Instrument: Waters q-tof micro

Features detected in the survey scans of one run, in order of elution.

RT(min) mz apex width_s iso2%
3.07 802.541 1.4e3 2 -
3.08 774.565 7.2e3 4 -
3.09 778.536 1.8e3 2 -
3.09 750.563 6.3e3 4 14
3.09 768.572 1.4e3 3 -
3.11 736.523 2.1e3 3 14
3.11 722.533 3.0e3 3 13
3.11 800.577 2.0e3 5 -
3.12 736.580 2.5e3 3 -
3.13 339.290 2.1e3 4 -
3.13 726.506 2.0e3 7 -
3.15 798.555 1.7e3 3 -
3.15 777.571 2.1e3 3 -
3.15 746.533 2.0e3 2 -
3.16 752.524 6.7e3 4 18
3.16 734.533 2.1e3 3 -
3.17 828.556 6.4e3 4 -
3.17 623.502 2.4e3 7 -
3.17 735.553 1.5e3 2 -
3.18 748.553 2.2e3 2 -
3.19 676.490 1.8e3 4 -
3.19 854.573 2.5e3 3 15
3.20 661.529 3.9e3 3 10
3.21 855.582 1.4e3 2 -
3.21 800.512 1.4e3 2 -
3.21 724.549 7.8e3 2 -
3.21 746.531 2.7e3 3 -
3.21 665.498 2.0e3 2 -
3.21 748.542 1.7e3 2 -
3.22 780.546 3.6e3 4 23
3.22 802.538 2.6e3 4 -
3.22 900.557 1.7e3 3 -
3.22 800.527 1.5e3 1 -
3.22 664.492 3.7e3 2 -
3.23 792.575 1.0e4 3 16
3.23 708.552 2.1e3 2 -
3.24 829.567 1.5e3 2 -
3.24 804.540 1.4e3 3 -
3.24 429.373 1.1e4 3 13
3.24 469.365 5.0e3 2 -
3.24 828.575 1.7e3 2 -
3.25 752.515 1.6e3 2 -
3.27 687.542 2.9e3 4 -
3.27 730.529 2.7e3 4 -
3.27 750.503 1.6e3 3 -
3.27 690.506 3.1e3 2 -
3.27 746.532 3.0e3 3 -
3.27 658.481 2.9e3 3 -
3.27 752.524 1.4e3 3 -
3.28 719.569 3.1e3 3 16
3.28 732.552 1.9e3 1 74
3.28 311.259 1.5e3 3 -
3.28 818.588 2.5e3 4 -
3.29 700.492 6.3e3 5 -
3.31 776.525 2.6e3 3 -
3.31 712.529 6.3e3 3 -
3.31 734.520 1.5e3 1 -
3.31 830.569 1.8e3 2 -
3.32 826.528 1.5e3 2 -
3.32 738.551 1.5e3 2 -
3.32 608.467 1.3e3 3 -
3.32 662.513 8.3e3 3 12
3.32 726.514 1.8e3 2 -
3.33 738.539 1.6e3 2 -
3.33 764.617 1.4e3 3 -
3.34 780.549 2.2e3 2 -
3.35 706.537 1.6e3 2 -
3.35 726.504 2.4e3 4 -
3.35 836.522 1.4e3 2 -
3.36 748.548 3.0e3 3 -
3.36 338.339 2.6e3 2 -
3.36 366.373 6.2e3 3 -
3.36 338.343 2.9e3 22 -
3.36 367.372 1.4e3 2 -
3.37 772.549 6.9e3 3 -
3.37 104.107 1.8e3 3 -
3.37 496.342 2.4e3 2 -
3.37 749.561 1.5e3 2 -
3.37 789.523 1.4e3 3 -
3.38 690.508 2.9e3 6 -
3.38 340.359 4.7e3 3 -
3.38 788.520 2.4e3 3 -
3.39 340.357 4.0e3 3 -
3.39 704.522 1.6e3 2 -
3.39 801.648 3.3e3 3 -
3.40 830.564 3.3e3 2 -
3.40 800.522 4.7e3 3 -
3.40 816.494 2.3e3 3 -
3.40 724.492 2.2e3 4 -
3.40 828.542 2.0e3 1 -
3.40 803.597 1.9e3 4 -
3.40 798.556 1.3e3 3 -
3.40 717.550 6.5e3 3 14
3.40 892.527 4.6e3 2 -
3.40 803.589 1.8e3 1 -
3.40 802.656 1.7e3 2 -
3.41 876.552 8.5e3 2 24
3.41 757.545 1.8e3 3 -
3.41 792.496 3.6e3 4 -
3.41 802.598 2.8e3 4 -
3.41 802.537 2.1e3 2 -
3.41 776.518 5.5e3 4 -
3.41 774.557 1.9e3 4 -
3.41 337.275 1.4e3 1 -
3.42 623.505 1.9e3 3 -
3.42 479.367 1.8e3 2 -
3.42 824.596 1.7e3 2 -
3.42 339.290 3.0e3 4 -
3.42 777.519 1.8e3 5 -
3.42 599.507 1.4e3 2 -
3.42 902.569 3.4e3 4 29
3.42 798.562 2.5e3 3 -
3.42 918.543 2.1e3 3 -
3.42 824.585 1.5e3 3 -
3.42 862.591 1.3e3 1 -
3.43 662.515 3.9e3 3 -
3.43 700.552 1.9e3 2 -
3.44 736.585 2.2e3 2 -
3.44 818.506 2.0e3 5 -
3.44 895.531 1.6e3 5 -
3.44 750.507 8.1e3 3 19
3.44 766.479 3.3e3 3 -
3.44 844.516 3.1e3 5 -
3.44 862.610 3.1e3 2 -
3.44 902.583 2.6e3 2 -
3.44 814.557 1.3e3 2 -
3.44 800.577 1.3e3 3 -
3.44 688.531 2.9e3 4 -
3.44 758.562 1.6e3 3 -
3.45 1153.725 5.4e3 3 -
3.45 649.520 3.8e3 4 13
3.45 894.526 3.3e3 2 -
3.45 842.513 1.0e4 5 -
3.45 722.568 4.1e3 2 -
3.45 383.332 3.0e3 3 -
3.45 909.552 2.3e3 3 -
3.45 505.380 1.6e3 2 -
3.45 863.616 1.5e3 2 -
3.45 762.607 2.4e3 1 -
3.46 708.555 3.9e3 3 -
3.48 762.563 3.2e3 3 -
3.48 743.540 2.5e3 3 -
3.48 766.538 3.3e3 3 -
3.49 743.547 3.3e3 2 -
3.50 722.527 1.3e3 2 -
3.50 743.555 2.6e3 1 -
3.51 793.553 3.2e3 4 -
3.51 750.500 2.9e3 4 -
3.52 772.551 3.2e3 3 -
3.52 844.512 1.9e3 6 -
3.52 807.555 1.5e3 2 -
3.52 760.552 1.4e3 1 -
3.52 765.515 4.7e3 3 -
3.52 738.540 1.7e3 3 -
3.52 104.107 1.3e3 3 -
3.53 803.537 2.3e3 2 -
3.53 690.511 2.2e3 3 -
3.53 808.567 1.8e3 1 -
3.53 777.578 1.5e3 2 -
3.53 760.544 1.8e3 2 -
3.53 772.542 1.6e3 2 -
3.54 357.254 1.3e3 1 -
3.54 736.560 1.4e3 3 -
3.55 766.538 2.9e3 3 -
3.55 762.540 2.3e3 2 -
3.55 768.478 3.9e3 3 -
3.55 385.344 2.4e3 1 -
3.55 736.493 1.5e3 4 -
3.55 717.528 3.1e3 6 -
3.55 920.537 1.8e3 3 -
3.55 870.532 1.6e3 3 -
3.56 777.521 3.0e3 3 -
3.56 868.528 5.7e3 3 21
3.56 734.566 2.2e3 3 -
3.56 702.489 2.1e3 2 -
3.57 716.523 7.0e3 5 -
3.57 838.541 4.7e3 2 19
3.57 842.569 1.6e3 2 -
3.57 776.524 7.5e3 5 -
3.57 793.500 1.3e3 3 -
3.58 764.518 2.4e3 2 -
3.58 740.520 5.4e3 3 -
3.58 725.546 4.7e3 1 -
3.58 744.483 2.8e3 3 -
3.58 794.498 4.1e3 4 -
3.58 777.527 3.9e3 6 -
3.58 792.493 3.1e3 6 -
3.58 881.517 2.8e3 3 -
3.58 776.591 1.5e3 3 -
3.59 739.517 1.1e4 3 -
3.59 742.482 1.1e4 4 -
3.59 809.523 2.8e3 3 -
3.59 791.533 2.5e3 2 -
3.59 741.520 2.4e3 3 -
3.59 683.548 1.5e3 2 -
3.60 876.562 8.8e3 3 -
3.60 650.514 7.9e3 3 -
3.60 743.481 4.3e3 4 -
3.60 704.777 1.6e3 1 -
3.60 906.601 2.0e3 3 -
3.60 778.594 1.4e3 2 -
3.61 878.569 4.4e3 3 -
3.61 769.558 2.7e3 3 -
3.61 818.513 3.8e3 3 -
3.61 929.522 1.4e3 4 -
3.62 930.604 1.8e3 3 -
3.62 660.495 1.3e3 2 -
3.62 907.533 1.0e4 4 19
3.62 803.540 6.4e3 4 -
3.62 857.507 1.9e3 5 -
3.63 928.591 3.1e3 5 -
3.63 829.560 2.0e3 3 -
3.63 810.586 1.5e3 1 -
3.63 651.534 1.0e4 4 -
3.63 911.568 4.8e3 5 18
3.63 783.567 9.4e3 4 -
3.63 880.587 5.2e3 3 -
3.63 840.589 1.6e3 3 -
3.65 809.580 4.3e3 5 -
3.65 97.065 7.5e3 3 -
3.65 385.926 5.4e3 2 -
3.65 730.974 4.6e3 2 -
3.65 386.705 2.7e3 2 -
3.65 772.690 2.0e3 3 -
3.65 881.569 1.5e3 1 -
3.65 255.209 1.4e3 1 -
3.65 109.065 8.4e3 3 -
3.65 241.197 2.0e3 2 -
3.65 804.605 1.6e3 2 -
3.65 765.552 1.5e3 3 -
3.66 790.574 3.5e3 4 -
3.66 686.512 2.5e3 2 -
3.66 764.567 2.4e3 2 -
3.66 1155.740 2.6e3 3 -
3.66 750.506 2.0e3 2 -
3.66 719.572 1.5e3 2 -
3.66 834.527 1.4e3 3 -
3.67 791.666 3.0e3 3 24
3.67 738.536 2.0e3 2 -
3.67 523.473 3.1e3 3 -
3.67 786.604 1.4e3 2 -
3.67 758.551 1.4e3 1 -
3.68 423.303 1.4e3 4 -
3.68 802.603 1.7e3 2 -
3.68 859.608 1.3e3 1 -
3.69 739.517 2.4e3 4 -
3.69 776.525 1.6e3 4 -
3.69 764.516 2.0e3 3 -
3.70 652.536 2.2e3 5 -
3.70 834.517 1.3e3 2 -
3.70 818.502 2.5e3 3 -
3.70 791.537 2.3e3 2 -
3.70 742.478 4.8e3 3 24
3.70 879.576 2.8e3 6 -
3.70 794.489 2.1e3 3 -
3.70 771.510 2.0e3 3 -
3.71 549.488 1.1e4 5 -
3.71 738.512 2.8e3 3 -
3.71 708.547 2.3e3 3 -
3.71 820.585 2.3e3 2 -
3.71 887.542 1.5e3 2 -
3.72 747.518 2.5e3 4 -
3.72 820.511 6.4e3 4 -
3.72 764.537 4.2e3 2 -
3.72 738.527 3.4e3 1 -
3.72 577.517 2.6e3 1 -
3.72 612.560 1.6e3 3 -
3.73 716.523 1.0e4 3 -
3.73 602.524 7.9e3 4 -
3.73 776.579 1.8e3 1 -
3.73 800.580 1.7e3 3 -
3.73 810.505 1.6e3 5 -
3.73 878.574 4.9e3 6 -
3.73 708.553 3.2e3 3 -
3.73 672.538 1.6e3 1 -
3.73 730.805 1.6e3 1 -
3.73 654.530 2.2e3 2 -
3.73 750.564 2.1e3 2 -
3.73 730.824 1.6e3 2 -
3.74 896.547 3.0e3 3 -
3.74 603.523 1.9e3 4 -
3.74 744.545 1.4e3 9 -
3.74 730.692 1.4e3 1 -
3.74 1155.811 1.3e3 2 -
3.74 734.555 4.4e3 3 -
3.74 712.493 3.4e3 3 -
3.74 750.550 3.2e3 3 -
3.74 694.528 2.0e3 3 -
3.74 864.564 1.6e3 2 -
3.74 861.551 8.2e3 4 18
3.75 855.573 2.7e3 3 -
3.75 1156.314 1.5e3 5 -
3.75 841.550 1.8e3 3 -
3.75 896.532 1.8e3 2 -
3.75 676.538 1.5e3 1 -
3.75 1143.811 1.4e3 3 -
3.75 764.552 9.4e3 2 -
3.75 734.565 4.2e3 4 -
3.75 662.477 2.6e3 3 -
3.75 841.564 1.9e3 3 -
3.75 836.521 1.7e3 2 -
3.75 928.587 1.7e3 4 -
3.76 858.603 2.2e3 2 -
3.76 886.535 1.5e3 2 -
3.76 795.514 8.0e3 7 -
3.76 815.543 5.5e3 3 -
3.76 810.592 3.4e3 5 -
3.76 741.565 1.4e3 5 -
3.77 810.617 2.6e3 2 -
3.77 613.520 2.1e3 3 -
3.77 748.535 1.6e3 3 -
3.77 716.508 1.5e3 2 -
3.77 723.542 7.8e3 3 14
3.77 847.531 3.9e3 5 -
3.77 840.557 3.5e3 3 -
3.77 735.573 1.5e3 2 -
3.77 765.543 5.5e3 4 -
3.77 740.556 3.1e3 3 -
3.77 814.617 2.9e3 3 -
3.77 715.515 1.4e3 3 -
3.78 699.545 5.2e3 3 -
3.78 796.517 3.6e3 5 -
3.78 760.506 2.0e3 2 -
3.78 815.607 1.8e3 5 -
3.78 790.573 1.0e4 3 -
3.78 846.526 6.7e3 8 -
3.78 755.538 2.9e3 5 -
3.78 797.537 1.8e3 1 -
3.78 736.578 2.4e3 3 -
3.78 770.554 2.1e3 2 -
3.78 680.557 2.1e3 2 -
3.78 785.574 1.5e3 1 -
3.78 597.483 1.5e3 4 -
3.78 855.587 1.3e3 1 -
3.79 735.581 1.6e3 2 -
3.79 908.633 1.4e3 1 -
3.79 766.543 3.6e3 3 -
3.79 776.565 1.7e3 4 -
3.79 818.507 7.2e3 3 -
3.79 720.542 6.5e3 3 -
3.79 814.599 2.6e3 2 -
3.79 698.558 2.6e3 3 -
3.80 870.532 3.7e3 3 -
3.80 791.572 3.7e3 4 -
3.80 714.541 2.6e3 2 -
3.80 909.628 1.3e3 2 -
3.80 740.522 5.5e3 4 -
3.80 821.533 1.6e3 2 -
3.80 811.608 1.6e3 2 -
3.80 896.541 2.8e3 4 -
3.80 680.551 2.0e3 1 -
3.80 862.491 1.3e3 3 -
3.82 720.493 3.8e3 2 23
3.82 313.275 2.8e3 4 -
3.82 742.482 2.1e3 2 -
3.82 796.548 1.7e3 2 -
3.82 821.502 1.5e3 5 -
3.82 844.528 7.2e3 8 -
3.82 897.536 1.5e3 6 -
3.82 788.589 1.4e3 2 -
3.83 726.508 4.8e3 4 -
3.83 836.498 1.3e3 3 -
3.83 662.513 4.3e3 2 26
3.83 862.553 2.4e3 3 -
3.83 836.554 2.2e3 3 -
3.84 818.568 6.1e3 2 -
3.84 878.571 4.0e3 5 -
3.84 707.532 1.3e3 2 -
3.84 814.542 5.4e3 4 -
3.84 790.586 2.6e3 2 -
3.84 739.527 4.6e3 3 -
3.84 861.551 4.3e3 3 -
3.84 816.560 1.6e3 2 -
3.85 776.552 4.7e3 3 -
3.85 747.514 2.3e3 3 -
3.85 905.593 3.6e3 5 -
3.85 340.293 3.4e3 4 -
3.85 743.547 2.1e3 2 -
3.85 911.567 1.4e3 2 -
3.86 790.563 6.8e3 3 -
3.86 704.587 3.6e3 2 -
3.86 734.563 2.0e3 3 -
3.86 741.551 1.7e3 3 -
3.86 782.485 1.6e3 4 -
3.86 748.534 1.3e3 2 -
3.86 736.585 8.5e3 3 -
3.86 727.515 7.1e3 3 -
3.86 904.589 6.7e3 4 -
3.86 746.513 4.4e3 4 -
3.86 810.603 1.4e3 2 -
3.86 911.558 1.4e3 4 -
3.87 738.512 7.4e3 2 -
3.87 775.550 5.1e3 4 -
3.87 730.463 1.6e3 4 -
3.87 909.548 3.0e3 3 -
3.87 721.584 6.9e3 3 -
3.87 844.579 3.7e3 3 -
3.87 829.679 2.6e3 3 -
3.87 797.521 1.9e3 4 -
3.87 777.549 1.6e3 3 -
